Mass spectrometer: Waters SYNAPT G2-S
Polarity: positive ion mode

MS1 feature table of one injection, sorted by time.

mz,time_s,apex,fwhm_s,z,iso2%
229.047,1240,1.4e2,1,-,-
448.248,1240,1.6e2,3,-,-
447.271,1240,1.3e2,5,-,-
301.285,1241,1.7e2,2,-,-
175.625,1241,1.6e2,2,-,-
244.641,1241,1.4e2,2,-,-
139.122,1241,2.6e2,1,-,-
158.012,1242,3.1e2,4,-,-
199.180,1242,1.5e2,4,-,-
150.112,1242,1.4e2,6,-,-
495.228,1242,1.5e2,1,-,-
448.257,1242,2.4e2,2,-,-
279.093,1245,2.0e2,5,-,-
230.246,1245,1.3e2,5,-,-
256.963,1245,1.8e2,3,-,-
111.093,1245,2.7e2,4,-,-
446.269,1246,2.9e2,4,-,-
156.076,1246,1.5e2,4,-,-
175.625,1246,1.4e2,2,-,-
301.285,1248,2.2e2,2,-,-
171.150,1248,2.7e2,3,-,-
256.963,1248,1.5e2,2,-,-
463.243,1248,1.4e2,3,-,-
199.181,1248,1.7e2,3,-,-
495.227,1249,2.2e2,2,-,-
301.286,1249,1.4e2,1,-,-
331.212,1249,3.0e2,2,-,-
447.270,1249,1.7e2,2,-,-
513.309,1250,1.7e2,3,-,-
194.117,1250,2.1e2,3,-,-
205.161,1250,1.6e2,2,-,-
150.114,1250,2.9e2,1,-,-
448.262,1250,1.7e2,1,-,-
139.123,1250,1.9e2,2,-,-
129.103,1251,2.8e2,1,-,-
59.061,1251,1.6e2,3,-,-
448.252,1251,1.5e2,2,-,-
240.232,1252,1.8e2,2,-,-
187.126,1253,1.5e2,3,-,-
171.149,1253,2.9e2,2,-,-
171.112,1253,1.6e2,3,-,-
492.273,1253,1.5e2,5,-,-
167.154,1254,3.1e2,2,-,-
301.284,1254,1.7e2,2,-,-
240.233,1254,2.4e2,2,-,-
256.964,1254,1.6e2,5,-,-
171.109,1254,1.5e2,1,-,-
156.076,1254,1.8e2,2,-,-
170.127,1255,2.2e2,1,-,-
331.213,1255,2.4e2,3,-,-
463.244,1255,1.8e2,2,-,-
171.113,1255,1.5e2,4,-,-
199.180,1255,2.0e2,4,-,-
274.179,1256,1.7e2,4,-,-
125.107,1256,1.6e2,4,-,-
495.231,1256,2.1e2,2,-,-
171.150,1258,2.4e2,4,-,-
342.722,1258,1.5e2,4,-,-
373.309,1259,2.2e2,2,-,-
491.266,1259,1.6e2,2,-,-
167.154,1259,2.7e2,2,-,-
175.625,1260,1.5e2,5,-,-
157.975,1260,1.8e2,1,-,-
448.254,1260,1.7e2,3,-,-
240.233,1260,1.7e2,3,-,-
447.268,1260,1.8e2,2,-,-
331.209,1260,1.6e2,1,-,-
463.246,1260,2.0e2,2,-,-
230.247,1260,1.4e2,4,-,-
59.061,1260,2.1e2,2,-,-
111.093,1261,2.6e2,1,-,-
514.294,1261,1.4e2,2,-,-
325.210,1261,1.5e2,2,-,-
171.112,1261,2.7e2,1,-,-
492.276,1261,1.9e2,3,-,-
292.140,1261,1.4e2,2,-,-
301.283,1262,1.6e2,1,-,-
495.227,1262,1.6e2,1,-,-
388.179,1262,1.4e2,3,-,-
373.313,1262,3.0e2,4,-,-
125.107,1263,1.5e2,1,-,-
157.975,1263,1.7e2,2,-,-
331.214,1264,2.2e2,2,-,-
523.339,1264,2.1e2,2,-,-
199.180,1264,1.5e2,3,-,-
301.282,1264,1.4e2,1,-,-
194.117,1264,2.1e2,3,-,-
175.625,1264,2.0e2,1,-,-
153.139,1265,1.6e2,2,-,-
491.281,1265,2.1e2,1,-,-
492.277,1265,1.5e2,1,-,-
388.180,1265,1.4e2,2,-,-
523.334,1266,3.0e2,4,-,-
175.626,1267,1.4e2,2,-,-
125.107,1267,1.6e2,3,-,-
199.178,1267,1.4e2,2,-,-
279.093,1267,1.8e2,2,-,-
342.720,1268,1.5e2,2,-,-
446.262,1268,2.4e2,1,-,-
495.228,1268,1.6e2,1,-,-
171.149,1269,2.3e2,1,-,-
492.278,1269,2.3e2,2,-,-
291.139,1269,1.9e2,3,-,-
150.113,1269,1.6e2,2,-,-
167.156,1269,1.5e2,1,-,-
463.247,1269,1.4e2,2,-,-
325.212,1269,1.8e2,4,-,-
139.123,1269,2.2e2,4,-,-
156.077,1269,2.1e2,3,-,-
331.213,1270,2.3e2,2,-,-
448.256,1271,2.5e2,3,-,-
256.965,1271,1.8e2,4,-,-
558.321,1271,1.4e2,3,-,-
167.155,1272,2.2e2,4,-,-
171.149,1272,2.6e2,6,-,-
503.280,1272,1.5e2,4,-,-
513.305,1273,1.9e2,2,-,-
477.264,1273,1.6e2,4,-,-
194.117,1273,2.0e2,3,-,-
495.227,1273,2.2e2,1,-,-
448.254,1273,2.2e2,2,-,-
301.285,1273,1.6e2,4,-,-
279.093,1274,2.0e2,3,-,-
331.213,1275,2.0e2,3,-,-
139.124,1275,1.9e2,1,-,-
244.641,1276,1.6e2,1,-,-
175.626,1276,1.9e2,4,-,-
492.278,1276,2.2e2,1,1,-
331.713,1276,1.6e2,1,-,-
171.113,1277,2.5e2,2,-,-
558.320,1277,1.8e2,2,-,-
489.264,1277,1.8e2,2,-,-
171.148,1278,1.8e2,2,-,-
59.061,1278,1.7e2,3,-,-
301.284,1278,1.9e2,2,-,-
125.107,1279,1.5e2,2,-,-
139.122,1279,2.3e2,4,-,-
523.336,1279,2.6e2,2,-,-
171.150,1279,2.0e2,2,-,-
256.964,1280,1.8e2,3,-,-
325.211,1280,2.2e2,1,-,-
153.139,1280,1.6e2,4,-,-
240.231,1280,2.1e2,2,-,-
157.974,1280,1.5e2,5,-,-
129.102,1281,2.3e2,2,-,-
279.090,1281,2.2e2,1,-,-
171.115,1282,1.7e2,3,-,-
194.119,1282,1.5e2,1,-,-
59.061,1282,1.5e2,6,-,-
495.227,1282,2.6e2,6,-,-
229.050,1282,1.8e2,1,-,-
523.337,1285,2.3e2,3,-,-
139.122,1285,2.4e2,4,-,-
463.247,1285,1.6e2,5,-,-
448.252,1285,1.5e2,2,-,-
157.974,1285,1.4e2,3,-,-
477.263,1286,2.0e2,2,-,-
157.976,1286,1.6e2,2,-,-
279.093,1286,2.0e2,5,-,-
104.071,1286,1.6e2,1,-,-
194.118,1286,2.2e2,1,-,-
514.295,1286,1.4e2,5,-,-
149.022,1287,1.6e2,2,-,-
175.626,1287,2.5e2,2,-,-
331.209,1288,2.0e2,1,-,-
192.160,1288,1.4e2,2,-,-
331.215,1288,2.5e2,5,-,-
256.962,1288,2.2e2,1,-,-
373.315,1289,2.5e2,4,-,-
59.061,1289,1.4e2,1,-,-
447.260,1289,1.9e2,1,-,-
171.113,1290,1.5e2,3,-,-
373.311,1290,3.0e2,2,-,-
325.214,1290,2.0e2,1,-,-
448.256,1290,1.7e2,2,-,-
150.112,1291,2.0e2,2,-,-
388.177,1291,1.4e2,1,-,-
448.252,1292,2.3e2,1,-,-
205.163,1292,1.7e2,1,-,-
171.150,1292,2.4e2,1,-,-
124.025,1293,2.2e2,1,-,-
301.284,1293,1.8e2,1,-,-
139.123,1293,2.7e2,2,-,-
279.093,1293,2.2e2,4,-,-
256.963,1293,1.3e2,1,-,-
308.708,1294,1.4e2,2,-,-
448.254,1294,2.0e2,6,-,-
230.249,1294,1.4e2,2,-,-
199.181,1294,2.1e2,2,-,-
301.286,1294,1.8e2,2,-,-
513.308,1294,2.3e2,2,-,-
157.975,1294,1.8e2,2,-,-
147.010,1294,1.3e2,1,-,-
446.271,1295,1.5e2,1,-,-
291.140,1295,1.8e2,2,-,-
495.228,1296,2.4e2,4,-,-
514.293,1296,1.4e2,3,-,-
256.965,1296,1.6e2,4,-,-
279.091,1299,1.9e2,3,-,-
325.210,1299,1.7e2,1,-,-
